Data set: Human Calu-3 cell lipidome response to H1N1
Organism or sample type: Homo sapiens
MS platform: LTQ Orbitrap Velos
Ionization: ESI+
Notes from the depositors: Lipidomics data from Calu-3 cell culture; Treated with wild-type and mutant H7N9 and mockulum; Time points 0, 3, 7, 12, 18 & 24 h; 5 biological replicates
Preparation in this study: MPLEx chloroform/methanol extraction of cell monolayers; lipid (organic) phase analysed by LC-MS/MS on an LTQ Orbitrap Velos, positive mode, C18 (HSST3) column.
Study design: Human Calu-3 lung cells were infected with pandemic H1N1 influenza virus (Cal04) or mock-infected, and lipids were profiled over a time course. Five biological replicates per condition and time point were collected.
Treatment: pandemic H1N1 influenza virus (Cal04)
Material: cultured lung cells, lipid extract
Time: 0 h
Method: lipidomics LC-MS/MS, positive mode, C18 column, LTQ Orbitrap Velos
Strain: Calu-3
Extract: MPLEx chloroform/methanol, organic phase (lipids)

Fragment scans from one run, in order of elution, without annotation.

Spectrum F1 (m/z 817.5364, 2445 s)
m/z                   relative abundance
505.2484              100
433.3037              32
799.5481              24
688.5145              21
507.3528              16
758.3134              14
407.2996              12
632.5277              8
744.4869              8
800.4680              7
431.3337              6
481.4324              5
815.5084              4
789.3705              4
757.5104              4
768.9523              3
739.5214              3

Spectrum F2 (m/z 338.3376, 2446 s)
m/z                   relative abundance
321.2767              100
303.3581              46
240.1475              7
320.1839              5
184.1694              4
177.1287              4
268.2754              4
282.1784              3
254.2315              3
198.1723              3

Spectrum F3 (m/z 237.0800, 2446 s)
m/z                   relative abundance
195.0333              100
116.9665              80
134.9768              11
237.0802              7

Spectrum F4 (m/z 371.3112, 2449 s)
m/z                   relative abundance
259.1547              100
329.0299              38
355.0718              30
241.1057              24
129.1059              22
147.0221              20
353.1505              18
195.1016              7
354.2159              4
311.0504              4
294.9924              4
110.9846              3

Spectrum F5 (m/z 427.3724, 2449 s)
m/z                   relative abundance
111.0427              100
129.0530              59
101.0584              45
269.2067              7
147.0632              7
165.0884              5
210.9886              3

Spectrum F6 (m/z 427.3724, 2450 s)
m/z                   relative abundance
269.1089              100
287.1124              23
128.9291              11
409.2475              8

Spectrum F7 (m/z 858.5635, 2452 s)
m/z                   relative abundance
673.7136              100
771.6505              92
770.9755              67
184.0188              60
840.7449              41
841.5776              32
798.4164              27
599.4333              25
800.7274              21
675.7328              19
817.3044              18
598.4680              17
696.6622              15
763.9182              14
802.6318              14
516.4761              12
576.1848              11
744.6035              11

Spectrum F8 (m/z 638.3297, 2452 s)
m/z                   relative abundance
582.2371              100
526.1750              43
525.1708              14
393.0793              13
581.2336              13
394.0854              11
470.1107              6
338.0222              5
337.0189              5
311.2912              3
326.2625              3

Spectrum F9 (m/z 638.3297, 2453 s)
m/z                   relative abundance
582.2525              100
581.2451              15
621.4139              14

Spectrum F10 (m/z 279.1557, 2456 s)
m/z                   relative abundance
205.0953              100
261.1907              30
167.0711              20
148.9579              14
243.2914              7
233.1901              5
162.9996              5
237.1168              4
209.1491              4
159.1354              4
207.1779              3

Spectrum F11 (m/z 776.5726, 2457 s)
m/z                   relative abundance
758.6802              100
184.0546              70
591.5261              53
759.5145              17
733.7725              12
185.0917              10
522.3231              9
718.6044              8
762.0231              7
679.4161              7
649.4263              7
730.6797              7
678.5824              5
478.2472              5
492.2191              5
689.4738              5
307.2529              5
677.2697              5

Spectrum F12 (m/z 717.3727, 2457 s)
m/z                   relative abundance
219.1712              100
184.0707              36
217.1555              31
163.1095              16
482.1852              10
179.1040              7
177.0883              6
161.0940              4

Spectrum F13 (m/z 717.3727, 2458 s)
m/z                   relative abundance
482.2271              100
217.1472              84
699.2605              71
644.3640              58
219.1735              54
700.6675              28
184.1025              27
522.2714              18
700.0251              18
657.4213              17
484.3102              15
503.4442              13
588.0208              12
675.3870              12
619.1931              11
576.5369              11
163.1628              11
658.6877              10

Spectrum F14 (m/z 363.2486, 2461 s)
m/z                   relative abundance
149.0212              100
322.8478              33
271.9615              14
307.1053              13
121.0998              9
251.0429              9
95.0833               7
102.1176              7
195.1512              6
179.8996              6
119.8404              6
179.0638              5

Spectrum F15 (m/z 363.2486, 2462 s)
m/z                   relative abundance
247.0906              100
345.2408              29
265.1101              19
148.9827              15
303.2442              6
251.2195              3

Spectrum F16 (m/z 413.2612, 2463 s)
m/z                   relative abundance
395.2095              100
301.1371              76
269.2137              52
255.1864              31
353.2799              28
312.9569              22
396.2544              19
354.9435              17
273.1311              15
171.0746              6
287.3185              6
351.1585              6
129.0493              5
363.2530              5
115.0061              4
297.2946              4
345.3589              4
316.7394              4

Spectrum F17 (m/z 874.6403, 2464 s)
m/z                   relative abundance
689.7178              100
787.4951              48
856.5818              23
590.3490              7
857.5082              6
842.6951              6
815.6819              6
831.7325              6
769.5875              5
691.5127              4
754.7185              4
456.1899              4
688.4681              3
838.5344              3
790.3643              3
575.6620              3
816.4812              3
855.5444              3

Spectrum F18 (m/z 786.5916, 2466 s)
m/z                   relative abundance
183.9762              100
768.5419              48
727.6006              23
726.7769              13
780.4058              10
601.5254              9
645.6721              6
504.4319              6
742.6992              6
448.2347              6
568.4346              5
591.3979              5
442.3586              5
777.3260              5
729.4512              5
503.1768              5
633.0461              5
769.8022              4

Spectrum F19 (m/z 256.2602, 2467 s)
m/z                   relative abundance
238.1677              100
239.0850              50
220.0671              25
196.1307              23
213.8936              18
209.2073              8
193.0117              7
198.1553              7
239.8683              6
216.2123              6
158.1897              6
211.0551              5
164.1729              5
222.2056              5
197.0210              5
186.1592              4
230.1072              4
139.9531              4

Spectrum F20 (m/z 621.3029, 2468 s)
m/z                   relative abundance
621.3015              100
509.1779              30
433.1483              23
271.2019              18
279.1107              17
453.1169              14
335.1726              12
223.0487              12
215.1400              10
377.0862              5
565.2405              5
159.0781              4
147.1148              3
213.1608              3
243.1711              3
193.0382              2
244.9940              2
397.0549              2

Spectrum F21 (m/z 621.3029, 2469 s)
m/z                   relative abundance
565.2466              100
509.2060              36
335.1705              17
433.1675              13
271.1648              13
241.1624              7
279.0910              5
453.1077              5
215.0825              4

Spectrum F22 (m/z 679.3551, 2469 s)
m/z                   relative abundance
662.4812              100
661.6174              56
184.0451              34
635.5413              12
621.3613              12
660.6967              11
561.2534              11
644.4938              9
623.4772              9
613.4088              6
567.2841              6
594.1038              6
608.0342              6
569.4543              6
670.7744              5
186.1160              5
633.8964              5
310.9337              5

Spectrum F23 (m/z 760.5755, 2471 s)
m/z                   relative abundance
183.9852              100
742.5713              22
522.4277              12
496.3052              6
619.5336              4
575.6212              4
505.1864              4
743.5546              3

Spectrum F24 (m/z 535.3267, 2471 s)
m/z                   relative abundance
423.2026              100
479.2639              24
367.1409              11

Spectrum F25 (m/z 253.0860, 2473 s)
m/z                   relative abundance
168.9816              100
229.9202              52
108.9251              43
195.0332              38
116.9664              33
192.9994              18
132.9611              18
239.9160              13
150.9539              12
126.9351              9
211.0260              9
109.0998              7
235.1645              6
235.2000              6
123.1156              5
95.0844               5
150.9719              5
137.1299              5

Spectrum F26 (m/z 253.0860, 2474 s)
m/z                   relative abundance
194.9918              100
235.1137              97
210.9088              88
193.0702              42
59.0872               28
217.2267              16
207.1213              11
236.1242              8
177.0602              6
225.1985              6
151.1153              6
191.0920              5
208.0040              4
165.0967              4
175.0775              3
168.9620              3
179.1766              3

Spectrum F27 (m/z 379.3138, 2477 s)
m/z                   relative abundance
361.3033              100
362.2170              38
321.2479              21
319.2169              20
347.2433              12
320.1225              9
322.1113              8
333.2398              8
231.2853              8
155.0600              7
197.0779              7
267.8488              6
349.3204              6
317.7683              6
193.1294              6
334.9491              6
328.3130              6
337.2158              6

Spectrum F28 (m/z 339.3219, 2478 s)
m/z                   relative abundance
95.0843               100
109.0997              69
97.0999               53
96.0875               48
284.2907              37
123.1152              36
110.1031              33
124.1184              24
111.1154              23
98.1033               22
268.2685              17
112.1188              13
138.1337              11
137.1306              11
250.2559              10
316.8503              8
125.1307              6
121.0996              5

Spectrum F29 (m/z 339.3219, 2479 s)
m/z                   relative abundance
268.2167              100
267.2285              23
250.2175              14
284.3026              6
97.0624               5
138.1635              4
266.2061              4
98.0507               4
123.0720              4
322.1898              3

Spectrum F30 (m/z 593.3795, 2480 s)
m/z                   relative abundance
575.4649              100
584.7335              75
533.2208              46
576.4018              45
535.4160              40
534.2931              30
574.6341              27
537.2136              24
506.4693              22
583.4942              20
528.3763              16
162.9569              15
508.0272              15
508.9076              15
557.7473              15
577.2104              13
453.2642              11
517.4603              11
